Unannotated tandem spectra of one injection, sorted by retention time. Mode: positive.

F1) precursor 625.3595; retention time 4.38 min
m=331.9532 i=3 / m=393.9704 i=4 / m=413.9755 i=2 / m=455.9850 i=3 / m=468.2487 i=3 / m=475.9930 i=3 / m=477.9879 i=6 / m=540.0037 i=13 / m=541.0067 i=3 / m=558.0162 i=5 / m=593.3323 i=3 / m=622.0284 i=100 / m=623.0305 i=32

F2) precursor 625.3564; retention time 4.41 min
m=331.9522 i=3 / m=393.9694 i=4 / m=413.9764 i=3 / m=415.9707 i=3 / m=455.9879 i=3 / m=475.9913 i=3 / m=477.9870 i=8 / m=540.0053 i=16 / m=541.0075 i=6 / m=558.0141 i=6 / m=622.0279 i=100 / m=623.0308 i=33

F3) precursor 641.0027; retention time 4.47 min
m=167.0246 i=16 / m=172.0943 i=10 / m=290.0078 i=11 / m=333.1540 i=10 / m=381.1135 i=15 / m=409.1122 i=12 / m=441.1715 i=12 / m=448.7664 i=12 / m=456.2818 i=10 / m=462.8624 i=11 / m=484.8987 i=11 / m=518.0030 i=15 / m=561.2233 i=12 / m=582.0304 i=24 / m=582.0638 i=11 / m=602.0177 i=100 / m=604.0221 i=13 / m=622.0231 i=13

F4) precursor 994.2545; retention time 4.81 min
m=326.1296 i=6 / m=333.2483 i=6 / m=355.2254 i=7 / m=373.2344 i=100 / m=373.2928 i=7 / m=374.2375 i=34 / m=521.2808 i=6 / m=567.7417 i=6 / m=583.1844 i=6 / m=644.0094 i=54 / m=644.0898 i=6 / m=645.0088 i=11 / m=679.0774 i=5 / m=715.9899 i=6 / m=721.8941 i=5 / m=730.1169 i=6 / m=787.1391 i=6 / m=888.5850 i=6

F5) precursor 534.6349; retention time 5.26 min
m=161.1350 i=10 / m=350.9564 i=10 / m=381.3097 i=11 / m=411.2213 i=18 / m=429.2329 i=30 / m=430.2353 i=13 / m=436.0170 i=11 / m=438.2326 i=12 / m=447.2425 i=50 / m=448.2401 i=18 / m=449.2469 i=14 / m=450.2883 i=12 / m=465.2517 i=100 / m=466.2554 i=20 / m=483.2589 i=27 / m=484.2603 i=11 / m=488.3373 i=11 / m=511.2561 i=14

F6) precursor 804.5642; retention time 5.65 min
m=135.1182 i=5 / m=161.1316 i=13 / m=163.1114 i=5 / m=175.1499 i=7 / m=235.1698 i=6 / m=355.2620 i=14 / m=357.2770 i=64 / m=358.2820 i=13 / m=411.2478 i=5 / m=413.2652 i=63 / m=414.2676 i=14 / m=415.2803 i=100 / m=416.2827 i=18 / m=431.2476 i=12 / m=433.2773 i=9 / m=449.2582 i=31 / m=450.2608 i=13 / m=787.5212 i=5

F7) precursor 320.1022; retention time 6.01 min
m=109.0685 i=11 / m=123.0374 i=19 / m=130.9043 i=11 / m=158.0997 i=11 / m=167.9510 i=13 / m=176.1414 i=49 / m=176.8969 i=11 / m=177.1429 i=11 / m=195.0350 i=12 / m=211.0667 i=10 / m=226.9163 i=11 / m=233.1643 i=12 / m=249.8803 i=10 / m=252.1146 i=100 / m=253.1212 i=19 / m=254.1140 i=38 / m=274.1781 i=11 / m=304.1211 i=11

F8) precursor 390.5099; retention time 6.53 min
m=161.1261 i=96 / m=193.1266 i=86 / m=216.9006 i=81 / m=228.9560 i=93 / m=229.0596 i=92 / m=232.9152 i=75 / m=247.9317 i=75 / m=249.9400 i=100 / m=273.1321 i=90 / m=280.9682 i=77 / m=309.2111 i=77 / m=309.2705 i=77 / m=313.1671 i=92 / m=327.9959 i=86 / m=335.1785 i=81 / m=342.2402 i=86 / m=373.9765 i=77 / m=375.0021 i=89

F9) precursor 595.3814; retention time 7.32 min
m=102.0688 i=6 / m=157.0595 i=5 / m=167.0838 i=6 / m=172.0753 i=5 / m=182.8912 i=5 / m=252.9412 i=5 / m=292.8756 i=6 / m=301.1422 i=10 / m=326.9382 i=5 / m=358.0690 i=5 / m=370.3083 i=5 / m=384.1042 i=5 / m=403.2824 i=5 / m=432.8595 i=7 / m=509.2604 i=8 / m=589.6796 i=5 / m=590.0997 i=6 / m=595.3806 i=100

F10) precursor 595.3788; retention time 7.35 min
m=162.9440 i=8 / m=166.0908 i=10 / m=253.1943 i=10 / m=319.9979 i=8 / m=323.2496 i=9 / m=345.2259 i=10 / m=356.8098 i=12 / m=376.7791 i=8 / m=386.9856 i=9 / m=396.9712 i=10 / m=406.9078 i=8 / m=442.8772 i=10 / m=443.0279 i=9 / m=446.8609 i=9 / m=448.2447 i=13 / m=496.8005 i=10 / m=563.7416 i=9 / m=595.3796 i=100

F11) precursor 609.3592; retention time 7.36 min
m=107.9687 i=12 / m=111.0478 i=10 / m=203.0680 i=10 / m=223.0574 i=10 / m=240.1988 i=11 / m=241.0098 i=10 / m=273.0731 i=11 / m=289.0469 i=10 / m=295.0845 i=10 / m=296.9042 i=12 / m=313.2082 i=10 / m=325.2186 i=12 / m=359.2551 i=10 / m=375.1909 i=12 / m=395.8866 i=10 / m=551.3612 i=15 / m=606.4240 i=46 / m=609.3615 i=100

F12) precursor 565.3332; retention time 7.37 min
m=117.9614 i=9 / m=123.1146 i=6 / m=155.0701 i=8 / m=179.0187 i=6 / m=195.9801 i=8 / m=197.1006 i=6 / m=222.9892 i=7 / m=282.1325 i=7 / m=299.0217 i=7 / m=304.9155 i=7 / m=346.9791 i=6 / m=351.8214 i=6 / m=393.1105 i=6 / m=401.4440 i=7 / m=443.9699 i=6 / m=451.2720 i=6 / m=507.3242 i=12 / m=565.3344 i=100

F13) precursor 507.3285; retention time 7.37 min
m=111.0394 i=5 / m=127.0380 i=4 / m=156.0769 i=5 / m=163.0278 i=4 / m=171.0597 i=5 / m=183.0983 i=4 / m=199.0004 i=5 / m=211.1187 i=5 / m=227.9297 i=4 / m=243.1225 i=4 / m=244.1373 i=5 / m=367.2769 i=4 / m=381.1876 i=10 / m=384.0848 i=4 / m=404.7411 i=4 / m=409.7763 i=4 / m=491.1489 i=4 / m=507.3282 i=100

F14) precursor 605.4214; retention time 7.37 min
m=125.0324 i=7 / m=127.0882 i=8 / m=163.0938 i=6 / m=179.1091 i=8 / m=230.8746 i=7 / m=288.9252 i=6 / m=307.0752 i=6 / m=328.2444 i=7 / m=342.8143 i=6 / m=355.2493 i=6 / m=395.1393 i=8 / m=398.9781 i=7 / m=410.1829 i=6 / m=437.2344 i=8 / m=464.0912 i=7 / m=486.3712 i=6 / m=533.6183 i=7 / m=605.4214 i=100

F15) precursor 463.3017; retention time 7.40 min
m=87.0454 i=7 / m=89.0583 i=8 / m=136.9877 i=8 / m=163.1470 i=6 / m=168.0775 i=6 / m=175.0402 i=8 / m=180.0095 i=8 / m=180.1856 i=6 / m=181.0807 i=7 / m=311.0281 i=8 / m=342.1482 i=8 / m=346.9753 i=8 / m=369.1435 i=9 / m=377.1920 i=11 / m=389.2490 i=9 / m=422.1635 i=7 / m=459.7497 i=8 / m=463.3014 i=100

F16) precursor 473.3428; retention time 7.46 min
m=116.9701 i=11 / m=137.0110 i=9 / m=151.1488 i=11 / m=173.1323 i=11 / m=187.1042 i=9 / m=187.1531 i=9 / m=190.9720 i=10 / m=215.9851 i=8 / m=254.1009 i=10 / m=271.0137 i=11 / m=305.1204 i=8 / m=318.8715 i=8 / m=326.8771 i=9 / m=371.2080 i=10 / m=393.1918 i=12 / m=407.1765 i=9 / m=433.1325 i=11 / m=473.3424 i=100

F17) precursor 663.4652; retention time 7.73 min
m=130.0844 i=8 / m=164.9165 i=6 / m=200.8754 i=5 / m=211.9457 i=5 / m=253.2385 i=6 / m=280.9815 i=6 / m=330.2068 i=6 / m=346.2350 i=6 / m=348.0056 i=6 / m=355.2155 i=6 / m=370.8020 i=6 / m=395.1787 i=6 / m=401.9539 i=5 / m=433.1532 i=6 / m=576.2433 i=5 / m=630.2169 i=5 / m=661.4849 i=6 / m=663.4657 i=100

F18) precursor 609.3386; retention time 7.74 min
m=116.0002 i=11 / m=125.0346 i=10 / m=137.1390 i=12 / m=153.0761 i=9 / m=164.9321 i=10 / m=172.1014 i=10 / m=176.0702 i=9 / m=184.9914 i=9 / m=224.9171 i=9 / m=250.1317 i=9 / m=267.9654 i=10 / m=298.8463 i=10 / m=311.8878 i=10 / m=344.0927 i=10 / m=381.2704 i=9 / m=484.8071 i=9 / m=548.0760 i=10 / m=609.3391 i=100

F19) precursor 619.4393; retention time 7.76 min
m=125.9916 i=7 / m=289.9411 i=13 / m=290.9250 i=7 / m=329.9623 i=7 / m=331.9529 i=13 / m=351.9604 i=7 / m=353.9536 i=8 / m=393.9695 i=21 / m=413.9753 i=9 / m=415.9725 i=16 / m=455.9880 i=23 / m=457.9816 i=9 / m=475.9933 i=16 / m=477.9878 i=40 / m=540.0049 i=100 / m=541.0082 i=8 / m=558.0154 i=29 / m=619.4362 i=30

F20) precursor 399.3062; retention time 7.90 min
m=95.0880 i=7 / m=97.9553 i=6 / m=114.9662 i=7 / m=115.9644 i=11 / m=116.9723 i=7 / m=117.9614 i=13 / m=126.9651 i=9 / m=147.1210 i=8 / m=162.0672 i=8 / m=172.1276 i=7 / m=217.1058 i=7 / m=225.9860 i=8 / m=234.9771 i=6 / m=242.9336 i=6 / m=311.2947 i=14 / m=311.9688 i=7 / m=328.8104 i=6 / m=399.3084 i=100

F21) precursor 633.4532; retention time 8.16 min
m=178.9947 i=10 / m=183.0686 i=11 / m=198.9246 i=17 / m=228.9333 i=13 / m=229.0626 i=11 / m=244.1155 i=13 / m=260.0030 i=11 / m=330.9767 i=11 / m=344.8307 i=12 / m=374.2248 i=11 / m=428.9182 i=10 / m=463.3076 i=11 / m=478.7979 i=12 / m=500.1117 i=11 / m=607.2118 i=10 / m=610.3469 i=12 / m=631.4552 i=10 / m=633.4524 i=100

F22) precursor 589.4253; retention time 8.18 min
m=164.9244 i=11 / m=169.0271 i=11 / m=212.9628 i=12 / m=213.0121 i=12 / m=254.8209 i=9 / m=281.1948 i=8 / m=282.8241 i=8 / m=284.8257 i=8 / m=301.9440 i=10 / m=323.9186 i=8 / m=331.0563 i=8 / m=416.7520 i=11 / m=436.1416 i=8 / m=441.8191 i=9 / m=508.9805 i=9 / m=531.2464 i=8 / m=558.0096 i=15 / m=589.4269 i=100

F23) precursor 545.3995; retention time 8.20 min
m=125.0301 i=5 / m=132.9870 i=5 / m=175.1586 i=5 / m=230.8414 i=5 / m=247.0098 i=4 / m=252.8970 i=5 / m=307.2042 i=5 / m=322.9208 i=5 / m=326.9742 i=4 / m=347.9723 i=5 / m=365.8533 i=4 / m=417.9341 i=6 / m=424.2904 i=4 / m=430.9589 i=4 / m=460.1464 i=5 / m=469.1502 i=5 / m=543.0377 i=6 / m=545.4013 i=100

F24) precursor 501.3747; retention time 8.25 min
m=133.9816 i=11 / m=142.9524 i=11 / m=156.9498 i=7 / m=172.0752 i=7 / m=186.1128 i=8 / m=187.0062 i=6 / m=205.9338 i=11 / m=229.0114 i=7 / m=259.0389 i=6 / m=271.0889 i=6 / m=279.1515 i=7 / m=354.9944 i=6 / m=379.1561 i=6 / m=415.1747 i=7 / m=463.1920 i=6 / m=468.3306 i=9 / m=481.2545 i=6 / m=501.3753 i=100

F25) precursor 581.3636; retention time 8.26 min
m=122.9381 i=11 / m=129.0479 i=9 / m=130.0866 i=11 / m=132.9916 i=10 / m=133.9740 i=10 / m=156.9847 i=9 / m=180.1010 i=12 / m=181.1048 i=10 / m=184.1084 i=14 / m=190.0445 i=10 / m=191.1094 i=10 / m=254.1080 i=12 / m=261.0620 i=9 / m=376.0114 i=9 / m=397.0780 i=12 / m=452.7681 i=12 / m=517.8278 i=9 / m=581.3638 i=100

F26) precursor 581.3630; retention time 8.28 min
m=118.1319 i=7 / m=162.9084 i=12 / m=164.9167 i=8 / m=167.2046 i=7 / m=182.9825 i=10 / m=193.1044 i=11 / m=219.1757 i=8 / m=224.8812 i=7 / m=225.1288 i=11 / m=295.1800 i=8 / m=298.1077 i=7 / m=301.1375 i=9 / m=314.9181 i=9 / m=335.1747 i=7 / m=455.2277 i=9 / m=558.0159 i=7 / m=579.5653 i=7 / m=581.3652 i=100

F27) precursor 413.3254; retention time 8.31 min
m=130.0867 i=9 / m=147.0823 i=10 / m=169.1150 i=10 / m=171.1221 i=11 / m=172.0983 i=9 / m=173.1358 i=9 / m=175.1078 i=9 / m=179.0825 i=9 / m=181.1049 i=10 / m=199.1182 i=9 / m=232.0937 i=9 / m=232.8515 i=9 / m=234.1427 i=12 / m=242.9087 i=9 / m=245.1230 i=9 / m=268.1607 i=9 / m=301.2158 i=18 / m=413.3238 i=100

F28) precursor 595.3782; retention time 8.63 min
m=173.1279 i=5 / m=179.0825 i=6 / m=181.1182 i=5 / m=200.1322 i=6 / m=242.8503 i=6 / m=252.8685 i=6 / m=254.0972 i=5 / m=265.9708 i=7 / m=307.1274 i=5 / m=310.3168 i=6 / m=311.3122 i=7 / m=341.2589 i=6 / m=351.0908 i=5 / m=383.1813 i=5 / m=502.7160 i=5 / m=515.4149 i=5 / m=535.8756 i=8 / m=595.3791 i=100

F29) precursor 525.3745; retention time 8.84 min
m=121.0671 i=4 / m=130.0843 i=5 / m=159.9958 i=5 / m=163.1495 i=4 / m=176.0754 i=4 / m=215.0539 i=4 / m=216.0609 i=4 / m=268.9066 i=5 / m=270.8757 i=5 / m=297.0787 i=4 / m=298.3514 i=5 / m=311.1121 i=4 / m=327.1141 i=4 / m=414.7655 i=4 / m=483.3764 i=5 / m=522.6057 i=4 / m=523.6030 i=4 / m=525.3736 i=100

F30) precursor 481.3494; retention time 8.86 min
m=147.0557 i=7 / m=157.0121 i=7 / m=158.9888 i=9 / m=165.0954 i=9 / m=172.1013 i=8 / m=173.0781 i=7 / m=184.8925 i=14 / m=185.8904 i=10 / m=187.0198 i=9 / m=202.1114 i=8 / m=203.0027 i=7 / m=235.0317 i=8 / m=270.9121 i=9 / m=300.1881 i=7 / m=303.8297 i=7 / m=371.7956 i=8 / m=395.2378 i=9 / m=481.3522 i=100

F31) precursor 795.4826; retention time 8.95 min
m=150.1020 i=6 / m=184.8883 i=9 / m=194.0700 i=5 / m=201.0982 i=6 / m=251.0603 i=5 / m=253.1300 i=7 / m=257.8980 i=5 / m=284.8112 i=5 / m=314.7948 i=5 / m=405.2613 i=5 / m=409.1046 i=6 / m=467.8636 i=5 / m=538.5171 i=6 / m=611.5849 i=6 / m=758.9879 i=6 / m=777.8967 i=6 / m=793.5406 i=9 / m=795.4855 i=100

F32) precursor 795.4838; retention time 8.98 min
m=184.8919 i=14 / m=189.0537 i=10 / m=236.0723 i=10 / m=240.0416 i=14 / m=254.1062 i=13 / m=282.8244 i=13 / m=326.1442 i=10 / m=362.7568 i=14 / m=405.2011 i=10 / m=432.8761 i=11 / m=442.6973 i=12 / m=488.9791 i=14 / m=538.4865 i=11 / m=588.6517 i=10 / m=602.0500 i=11 / m=677.0227 i=11 / m=733.2959 i=12 / m=795.4837 i=100

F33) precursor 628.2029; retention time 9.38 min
m=167.0574 i=15 / m=207.0366 i=19 / m=223.0679 i=42 / m=225.0461 i=33 / m=227.0229 i=14 / m=267.0038 i=27 / m=269.0033 i=17 / m=281.0534 i=38 / m=285.0118 i=52 / m=297.0868 i=16 / m=299.0655 i=47 / m=300.0672 i=21 / m=341.0270 i=16 / m=355.0775 i=100 / m=356.0760 i=38 / m=357.0709 i=19 / m=359.0307 i=21 / m=371.1110 i=20

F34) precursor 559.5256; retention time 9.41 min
m=179.1491 i=6 / m=184.8928 i=11 / m=194.1089 i=6 / m=200.0988 i=6 / m=252.1295 i=6 / m=257.1164 i=4 / m=292.1898 i=5 / m=311.1908 i=5 / m=316.0213 i=7 / m=319.1641 i=5 / m=320.1629 i=5 / m=330.1289 i=6 / m=391.0380 i=5 / m=491.1389 i=5 / m=515.4271 i=5 / m=544.4230 i=5 / m=556.2978 i=5 / m=559.5250 i=100

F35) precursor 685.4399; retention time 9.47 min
m=124.0883 i=10 / m=172.1031 i=9 / m=185.8842 i=8 / m=193.0512 i=8 / m=224.1150 i=8 / m=259.0960 i=8 / m=266.1389 i=10 / m=286.0862 i=11 / m=295.0328 i=9 / m=295.9487 i=11 / m=303.8294 i=8 / m=392.9962 i=9 / m=400.0709 i=12 / m=483.3684 i=10 / m=503.8584 i=8 / m=523.4766 i=8 / m=530.6700 i=8 / m=685.4420 i=100

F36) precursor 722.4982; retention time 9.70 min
m=439.1983 i=7 / m=440.1947 i=2 / m=495.2635 i=14 / m=496.2708 i=10 / m=497.2621 i=2 / m=551.3269 i=18 / m=552.3259 i=10 / m=553.3337 i=3 / m=607.3903 i=22 / m=608.3945 i=13 / m=609.3842 i=2 / m=663.4500 i=12 / m=664.4515 i=12 / m=665.4786 i=3 / m=685.4343 i=100 / m=685.5997 i=3 / m=686.4406 i=4 / m=703.4410 i=3

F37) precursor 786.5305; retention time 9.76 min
m=123.0930 i=16 / m=124.0872 i=100 / m=125.0713 i=8 / m=125.0906 i=12 / m=126.0723 i=8 / m=126.0904 i=7 / m=127.0871 i=6 / m=225.0483 i=8 / m=411.1296 i=8 / m=423.2100 i=6 / m=439.1933 i=7 / m=481.1936 i=7 / m=551.3267 i=12 / m=562.5432 i=6 / m=583.5882 i=7 / m=607.3859 i=12 / m=663.4599 i=15 / m=686.4131 i=7

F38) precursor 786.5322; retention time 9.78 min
m=123.0939 i=10 / m=124.0868 i=100 / m=125.0853 i=14 / m=126.0973 i=7 / m=177.1217 i=5 / m=190.9061 i=7 / m=283.0716 i=7 / m=284.8103 i=6 / m=307.0822 i=5 / m=433.2401 i=5 / m=453.1321 i=6 / m=456.2736 i=6 / m=495.2752 i=7 / m=504.3444 i=5 / m=551.3259 i=5 / m=607.3873 i=12 / m=664.4517 i=6 / m=783.3679 i=5

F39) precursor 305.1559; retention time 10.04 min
m=106.0619 i=10 / m=115.9638 i=32 / m=138.1023 i=13 / m=158.1003 i=12 / m=159.9807 i=10 / m=164.9091 i=15 / m=165.9857 i=15 / m=176.0861 i=12 / m=184.8971 i=11 / m=216.0816 i=11 / m=218.0940 i=12 / m=252.7927 i=10 / m=259.1031 i=10 / m=276.0974 i=10 / m=286.1586 i=12 / m=303.1422 i=31 / m=303.2030 i=12 / m=305.1565 i=100

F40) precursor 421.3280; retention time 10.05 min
m=87.0472 i=15 / m=108.0441 i=29 / m=120.9884 i=9 / m=129.0728 i=10 / m=149.0222 i=20 / m=171.0597 i=11 / m=171.1143 i=9 / m=172.1009 i=16 / m=184.8909 i=20 / m=195.0239 i=10 / m=202.0381 i=10 / m=215.0657 i=12 / m=253.1026 i=11 / m=296.1853 i=10 / m=327.0353 i=12 / m=334.1856 i=12 / m=419.2727 i=15 / m=421.3267 i=100

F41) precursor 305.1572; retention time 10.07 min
m=94.0305 i=11 / m=113.0937 i=10 / m=135.0563 i=9 / m=170.9350 i=10 / m=174.1086 i=10 / m=184.8918 i=9 / m=189.0647 i=9 / m=190.9667 i=13 / m=191.1535 i=9 / m=196.9779 i=10 / m=205.0733 i=11 / m=211.1131 i=12 / m=219.1465 i=9 / m=248.1518 i=10 / m=289.1890 i=10 / m=291.1037 i=9 / m=303.1455 i=15 / m=305.1575 i=100

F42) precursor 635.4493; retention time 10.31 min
m=101.0751 i=8 / m=150.0948 i=5 / m=181.1371 i=6 / m=182.8886 i=6 / m=211.0929 i=6 / m=215.0921 i=5 / m=229.1501 i=6 / m=247.2006 i=6 / m=256.9731 i=7 / m=260.8150 i=7 / m=316.1015 i=5 / m=377.0535 i=5 / m=462.1191 i=5 / m=509.3210 i=7 / m=517.4756 i=7 / m=597.0073 i=5 / m=633.4236 i=11 / m=635.4503 i=100

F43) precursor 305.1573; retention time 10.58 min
m=124.0740 i=10 / m=151.1025 i=11 / m=161.0994 i=9 / m=165.9245 i=11 / m=174.1079 i=11 / m=178.0944 i=10 / m=187.1235 i=9 / m=203.0817 i=9 / m=204.0867 i=9 / m=204.1776 i=10 / m=210.0631 i=9 / m=237.0573 i=10 / m=248.1019 i=9 / m=260.1253 i=11 / m=266.1269 i=9 / m=289.1352 i=10 / m=303.1424 i=12 / m=305.1559 i=100

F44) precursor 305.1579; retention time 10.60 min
m=95.0629 i=7 / m=137.0391 i=6 / m=138.0487 i=6 / m=148.0776 i=6 / m=149.0882 i=6 / m=152.0327 i=6 / m=157.0847 i=7 / m=166.1320 i=6 / m=171.0626 i=6 / m=187.0582 i=6 / m=217.8947 i=6 / m=244.0941 i=6 / m=245.1794 i=7 / m=246.1329 i=6 / m=255.0011 i=6 / m=262.1300 i=7 / m=303.1415 i=12 / m=305.1573 i=100

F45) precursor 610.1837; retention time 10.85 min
m=149.0454 i=27 / m=221.0861 i=44 / m=239.0953 i=54 / m=240.0941 i=20 / m=266.9957 i=25 / m=267.9988 i=23 / m=268.9753 i=18 / m=281.0547 i=39 / m=285.0120 i=62 / m=286.0116 i=23 / m=299.0618 i=69 / m=300.0587 i=39 / m=355.0723 i=100 / m=356.0719 i=38 / m=373.0794 i=27 / m=416.0377 i=24 / m=418.9944 i=24 / m=419.9862 i=19

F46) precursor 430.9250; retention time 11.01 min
m=90.9786 i=81 / m=124.0876 i=7 / m=135.1267 i=8 / m=158.9684 i=100 / m=168.9695 i=7 / m=170.0308 i=8 / m=183.9704 i=9 / m=184.8943 i=9 / m=208.9057 i=7 / m=226.9581 i=57 / m=258.0452 i=7 / m=268.0718 i=8 / m=269.0670 i=7 / m=272.0069 i=7 / m=294.8907 i=8 / m=334.1652 i=7 / m=417.0553 i=7 / m=428.3257 i=10

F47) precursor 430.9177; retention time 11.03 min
m=90.9777 i=64 / m=108.9844 i=7 / m=158.9658 i=100 / m=161.0200 i=10 / m=165.9361 i=6 / m=168.1434 i=6 / m=183.0006 i=6 / m=197.1360 i=7 / m=226.9542 i=75 / m=265.0308 i=6 / m=268.0663 i=8 / m=310.1028 i=7 / m=311.0839 i=6 / m=320.1824 i=6 / m=350.2231 i=7 / m=365.1020 i=6 / m=386.2385 i=7 / m=392.1847 i=7

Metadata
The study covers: Homo sapiens, Rattus norvegicus
MS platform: maXis
Preparation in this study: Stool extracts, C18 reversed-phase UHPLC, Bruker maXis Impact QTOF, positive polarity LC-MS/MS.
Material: stool
Method: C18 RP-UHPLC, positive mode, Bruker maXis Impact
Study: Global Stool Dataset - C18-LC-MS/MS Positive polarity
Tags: Stool
MassIVE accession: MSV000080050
